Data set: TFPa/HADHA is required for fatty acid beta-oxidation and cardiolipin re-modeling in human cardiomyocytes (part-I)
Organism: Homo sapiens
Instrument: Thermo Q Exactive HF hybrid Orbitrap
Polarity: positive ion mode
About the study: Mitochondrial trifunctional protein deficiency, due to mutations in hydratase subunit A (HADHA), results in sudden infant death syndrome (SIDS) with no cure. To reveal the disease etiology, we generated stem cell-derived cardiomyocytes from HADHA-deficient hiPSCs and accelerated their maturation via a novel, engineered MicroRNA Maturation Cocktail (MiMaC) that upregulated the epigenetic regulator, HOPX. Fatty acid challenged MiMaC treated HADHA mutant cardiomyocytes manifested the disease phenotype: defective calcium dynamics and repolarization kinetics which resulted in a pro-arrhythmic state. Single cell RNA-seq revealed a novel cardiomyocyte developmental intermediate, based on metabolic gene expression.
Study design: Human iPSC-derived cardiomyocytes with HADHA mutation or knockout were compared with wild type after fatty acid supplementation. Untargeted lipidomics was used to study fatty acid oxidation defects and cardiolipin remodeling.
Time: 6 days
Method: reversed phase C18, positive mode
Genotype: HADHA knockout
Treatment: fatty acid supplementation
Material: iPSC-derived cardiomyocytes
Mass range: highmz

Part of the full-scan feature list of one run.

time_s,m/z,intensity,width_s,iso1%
269,1600.5650,3.9e4,1,80
269,1242.2906,3.9e4,2,-
269,1231.7871,3.8e4,3,118
269,1651.5380,3.8e4,3,-
269,1392.0316,3.7e4,3,-
269,1755.9772,3.7e4,3,99
269,1518.0428,4.8e4,3,76
269,1592.0541,4.7e4,4,102
269,1674.0209,4.0e4,1,-
269,1647.0626,5.6e4,2,84
269,1721.0004,4.1e4,4,-
269,1572.0406,3.8e4,6,-
269,1658.0314,3.8e4,3,-
269,1631.0230,3.7e4,2,-
270,1627.0963,8.9e4,4,90
270,1650.0822,7.2e4,2,-
270,1624.0710,6.6e4,3,-
270,1340.8997,5.3e4,3,136
270,1606.1014,3.7e4,3,-
270,1545.0695,4.4e4,3,-
270,1633.0408,4.3e4,6,-
270,1603.0919,6.7e4,3,-
270,1571.0357,4.7e4,4,-
270,1676.0011,3.6e4,4,105
270,1577.0775,1.5e5,7,87
270,1599.0635,1.2e5,7,88
270,1550.0481,1.2e5,3,106
270,1573.0433,7.7e4,5,97
270,1525.0400,4.7e4,4,92
270,1632.0454,4.6e4,2,-
270,1530.0829,4.4e4,4,-
270,1547.0249,4.3e4,3,94
271,1549.0443,1.3e5,3,-
271,1527.0636,1.2e5,3,95
271,1505.0804,5.5e4,3,91
271,1565.0106,3.9e4,2,-
272,1564.0128,4.8e4,2,-
272,1681.0571,4.1e4,3,104
273,1561.1081,1.3e5,3,-
273,1828.2259,5.9e4,2,110
273,1629.1017,5.0e4,4,81
273,1651.0827,4.6e4,3,93
273,1225.7165,2.0e5,3,71
273,1610.1219,1.5e5,2,103
273,1691.1164,1.4e5,2,95
273,1713.0999,1.1e5,2,-
273,1645.0804,9.6e4,2,73
273,1715.1039,7.2e4,2,41
273,1670.1185,5.8e4,3,-
273,1688.0664,4.9e4,3,-
273,1659.0709,4.6e4,2,-
273,1665.0870,4.5e4,2,89
273,1207.3366,4.3e4,2,129
273,1253.2931,4.1e4,3,125
273,1672.0870,3.9e4,2,-
273,1255.8006,3.6e4,2,-
273,1586.6042,3.6e4,1,98
273,1575.6049,3.6e4,2,77
273,1405.9181,4.5e4,2,143
274,1254.7828,5.8e4,3,-
274,1705.0533,3.7e4,3,-
274,1288.8086,4.2e4,2,43
274,1224.3149,4.1e4,2,122
274,1623.5733,4.0e4,2,-
274,1225.8072,3.8e4,2,77
274,1230.2903,6.3e4,2,144
274,1728.0588,4.4e4,2,121
274,1219.7000,3.9e4,3,63
274,1251.7551,3.6e5,2,70
274,1229.7789,1.1e5,3,82
274,1625.0780,8.9e4,3,92
274,1707.0747,8.1e4,2,52
274,1644.0797,7.7e4,3,-
274,1714.0862,7.4e4,1,-
274,1594.6035,6.5e4,2,67
274,1685.0760,6.5e4,1,84
274,1225.3187,5.9e4,2,49
274,1647.0810,5.9e4,3,67
274,1266.2989,5.1e4,2,85
274,1711.9758,4.5e4,2,74
274,1261.2721,4.5e4,2,83
274,1722.9875,4.4e4,3,107
274,1721.0021,4.1e4,2,-
274,1704.0488,4.0e4,3,-
274,1664.0486,4.0e4,1,-
274,1622.5747,3.9e4,2,114
274,1669.1145,6.3e4,3,-
274,1601.5774,6.2e4,2,-
274,1665.0721,5.7e4,1,-
274,1582.5929,4.9e4,2,142
274,1655.0283,4.3e4,2,-
274,1643.0833,3.7e4,2,-
274,1718.0039,3.6e4,3,-
275,1624.0800,3.9e4,3,-
275,1239.7743,3.9e4,3,96
275,1253.7653,1.0e5,3,-
275,1659.0395,7.2e4,2,86
275,1706.0733,6.1e4,2,-
275,1613.0278,4.4e4,1,148
275,1978.2794,4.3e4,2,-
275,1631.0452,4.0e4,1,-
275,1631.5599,3.9e4,2,-
275,1978.8479,3.6e4,2,-
275,1996.8272,4.8e4,1,-
275,1605.5495,4.5e4,1,-
275,1674.9878,4.3e4,1,85
275,1599.5675,4.3e4,1,-
275,1630.0126,4.2e4,2,-
275,1668.0749,4.1e4,3,-
275,1210.2957,4.1e4,1,122
275,1585.5717,4.0e4,1,-
275,1608.5548,3.6e4,2,144
275,1990.8333,3.6e4,2,88
275,1594.0534,3.2e5,2,107
275,1616.0360,2.4e5,2,105
275,1591.0473,9.1e4,2,97
275,1550.0975,4.0e5,3,95
275,1547.0858,2.8e5,2,84
275,1569.0639,1.5e5,2,132
275,1561.0565,1.0e5,3,-
275,1561.5716,7.3e4,1,-
275,1585.0510,7.0e4,2,-
275,1957.3194,6.2e4,1,-
276,1553.0797,3.3e5,3,94
276,1516.0646,3.2e5,2,83
276,1505.0872,3.1e5,3,124
276,1874.3640,2.1e5,2,-
276,1522.5806,2.0e5,2,98
276,1873.8672,2.0e5,2,88
276,1521.0731,2.0e5,2,-
276,1511.5886,1.8e5,2,75
276,1862.8699,1.8e5,2,86
276,1527.0647,1.6e5,2,111
276,1519.5774,1.2e5,2,248
276,1891.8694,9.4e4,1,-
276,1545.0730,8.6e4,2,-
276,1518.5849,6.5e4,3,-
276,1530.5712,5.3e4,2,92
276,1918.8527,5.1e4,2,-
276,1907.8586,5.1e4,2,-
276,1932.8313,4.6e4,2,-
276,1853.8752,2.2e5,5,-
276,1472.5964,2.0e5,2,148
276,1501.5863,1.6e5,2,135
276,1866.3722,1.5e5,4,-
276,1855.8766,1.5e5,5,92
276,1850.8736,1.3e5,5,-
276,1856.3747,1.1e5,2,123
276,1858.8764,7.8e4,5,-
276,1887.3603,6.2e4,3,-
277,1853.3759,2.8e5,2,56
277,1815.3884,2.5e5,3,183
277,1462.6017,2.4e5,4,59
277,1823.8789,2.4e5,4,75
277,1492.1007,2.4e5,5,-
277,1842.3806,2.0e5,2,74
277,1804.3952,2.0e5,3,159
277,1825.3821,1.9e5,2,175
277,1848.3809,1.9e5,3,-
277,1796.9030,1.5e5,3,66
277,1467.6170,1.5e5,2,-
277,1820.8795,1.4e5,4,-
277,1799.3897,1.4e5,3,-
277,1845.3760,1.3e5,2,-
277,1839.8789,1.3e5,5,103
277,1480.5870,1.3e5,4,-
277,1813.3874,1.3e5,3,-
277,1799.8913,1.3e5,3,-
277,1850.3705,1.3e5,2,100
277,1421.1050,1.2e5,2,-
277,1461.6014,1.2e5,4,-
277,1788.4002,1.1e5,2,82
277,1406.4615,1.1e5,3,-
277,1861.3604,1.1e5,2,89
277,1510.5794,9.8e4,3,-
277,1959.8065,7.4e4,2,-
277,1436.6133,6.9e4,3,-
277,1807.9008,2.6e5,3,99
277,1406.4013,1.8e5,4,87
277,1445.6200,1.7e5,3,-
277,1782.4117,1.7e5,3,-
277,1831.8843,1.7e5,2,115
277,1757.4205,1.7e5,2,223
277,1834.8824,1.6e5,4,-
277,1819.3947,1.4e5,3,-
277,1451.6027,1.4e5,3,150
277,1838.3684,1.3e5,2,-
277,1694.2931,1.3e5,2,-
277,1789.8944,4.1e4,2,-
278,1897.5037,1.7e5,2,-
278,1897.1736,1.5e5,2,-
278,1663.3158,1.5e5,2,-
278,1663.6444,1.4e5,2,-
278,1813.8856,1.4e5,3,-
278,1478.5928,1.3e5,4,-
278,1768.4177,2.5e5,3,222
278,1425.1147,1.9e5,3,171
278,1431.6144,1.8e5,3,-
278,1662.9752,1.6e5,2,-
278,1821.3779,1.5e5,3,149
